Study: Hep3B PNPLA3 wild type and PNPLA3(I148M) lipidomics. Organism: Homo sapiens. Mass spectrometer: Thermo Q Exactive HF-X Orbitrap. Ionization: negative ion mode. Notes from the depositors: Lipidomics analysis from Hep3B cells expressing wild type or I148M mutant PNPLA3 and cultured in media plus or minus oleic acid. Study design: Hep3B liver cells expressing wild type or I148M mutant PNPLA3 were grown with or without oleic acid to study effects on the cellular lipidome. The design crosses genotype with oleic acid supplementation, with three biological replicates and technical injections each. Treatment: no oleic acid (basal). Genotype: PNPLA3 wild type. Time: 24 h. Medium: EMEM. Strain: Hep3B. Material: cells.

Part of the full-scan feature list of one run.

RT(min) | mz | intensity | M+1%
9.63 | 842.5161 | 2.5e5 | -
9.63 | 892.5323 | 1.8e5 | -
9.63 | 960.5189 | 5.6e4 | -
9.64 | 952.2347 | 2.0e5 | 93
9.64 | 951.2339 | 1.7e5 | -
9.64 | 854.4958 | 1.0e5 | 47
9.64 | 775.6163 | 6.2e4 | -
9.64 | 211.0971 | 4.7e4 | -
9.64 | 730.5049 | 3.9e4 | -
9.67 | 813.5614 | 4.1e4 | -
9.68 | 993.4936 | 2.8e5 | 65
9.68 | 1061.4810 | 1.2e5 | -
9.68 | 715.5119 | 9.9e4 | -
9.68 | 737.5764 | 9.2e4 | -
9.68 | 1638.0691 | 7.9e4 | -
9.70 | 1084.6637 | 2.1e5 | 63
9.70 | 1587.0461 | 1.2e5 | 72
9.70 | 864.8826 | 1.1e5 | -
9.70 | 850.2497 | 1.1e5 | -
9.70 | 681.6155 | 9.7e4 | -
9.70 | 1274.7557 | 9.4e4 | -
9.70 | 280.9829 | 8.7e4 | -
9.70 | 481.4626 | 8.0e4 | -
9.70 | 715.6117 | 7.6e4 | -
9.70 | 207.0883 | 7.5e4 | -
9.70 | 269.2122 | 6.4e4 | -
9.70 | 295.2278 | 5.4e4 | -
9.72 | 299.9189 | 2.6e5 | -
9.72 | 1716.0425 | 2.2e5 | 120
9.72 | 987.4763 | 1.9e5 | 55
9.72 | 743.6348 | 1.4e5 | -
9.72 | 1055.4646 | 9.4e4 | -
9.72 | 744.5959 | 8.8e4 | -
9.72 | 302.8313 | 6.7e4 | -
9.72 | 748.6174 | 6.5e4 | -
9.72 | 221.8785 | 4.9e4 | -
9.73 | 763.6035 | 2.7e5 | 41
9.73 | 214.3910 | 2.2e5 | -
9.73 | 1595.0154 | 1.8e5 | 98
9.73 | 1742.0574 | 1.6e5 | 102
9.73 | 573.4160 | 1.1e5 | -
9.73 | 474.2856 | 8.5e4 | -
9.73 | 236.1051 | 7.3e4 | -
9.73 | 243.1601 | 6.1e4 | -
9.73 | 409.3108 | 5.9e4 | -
9.74 | 742.6323 | 1.6e5 | -
9.74 | 727.5996 | 1.3e5 | 71
9.74 | 297.1620 | 8.7e4 | -
9.74 | 294.1792 | 8.4e4 | -
9.74 | 1225.7430 | 7.2e4 | 99
9.74 | 839.6183 | 6.9e4 | -
9.76 | 732.5214 | 8.0e4 | -
9.76 | 220.8835 | 7.7e4 | -
9.76 | 212.8815 | 5.3e4 | -
9.77 | 875.9319 | 9.6e4 | -
9.77 | 1621.0327 | 8.7e4 | 129
9.77 | 891.2362 | 8.6e4 | -
9.77 | 220.8894 | 7.0e4 | -
9.79 | 1768.0716 | 1.5e5 | 106
9.79 | 859.5854 | 1.4e5 | 74
9.79 | 884.4355 | 1.3e5 | -
9.79 | 794.5540 | 1.1e5 | -
9.79 | 869.5310 | 8.8e4 | -
9.79 | 1614.0641 | 8.1e4 | -
9.80 | 900.5761 | 3.6e5 | 57
9.80 | 1019.5084 | 3.4e5 | 46
9.80 | 1087.4950 | 1.6e5 | -
9.80 | 967.4945 | 8.8e4 | -
9.80 | 207.0882 | 8.8e4 | -
9.80 | 248.9528 | 7.9e4 | -
9.80 | 482.3352 | 7.9e4 | -
9.80 | 842.6314 | 6.2e4 | -
9.82 | 887.5461 | 2.3e5 | -
9.82 | 1013.4923 | 1.7e5 | 60
9.82 | 210.8836 | 9.3e4 | -
9.82 | 831.6481 | 5.4e4 | -
9.82 | 229.1442 | 5.2e4 | -
9.83 | 1081.4784 | 9.8e4 | -
9.83 | 216.8792 | 6.9e4 | -
9.83 | 233.9301 | 5.0e4 | -
9.83 | 211.0972 | 4.7e4 | -
9.83 | 719.5383 | 4.7e4 | -
9.85 | 922.6119 | 1.1e5 | 48
9.87 | 816.5029 | 9.0e4 | -
9.87 | 1668.0428 | 5.5e4 | -
9.87 | 271.2280 | 5.0e4 | -
9.87 | 326.1874 | 4.1e4 | -
9.88 | 850.4883 | 1.9e5 | -
9.88 | 868.5320 | 1.3e5 | -
9.88 | 800.4732 | 9.5e4 | 59
9.88 | 265.1479 | 4.6e4 | -
9.88 | 806.5356 | 4.5e4 | -
9.89 | 754.4642 | 2.8e5 | 43
9.89 | 866.4517 | 1.6e5 | 39
9.89 | 803.5538 | 1.2e5 | -
9.89 | 816.4357 | 1.0e5 | -
9.89 | 940.4554 | 9.8e4 | -
9.89 | 695.4660 | 9.3e4 | -
9.89 | 812.5227 | 6.7e4 | -
9.89 | 312.1717 | 6.1e4 | -
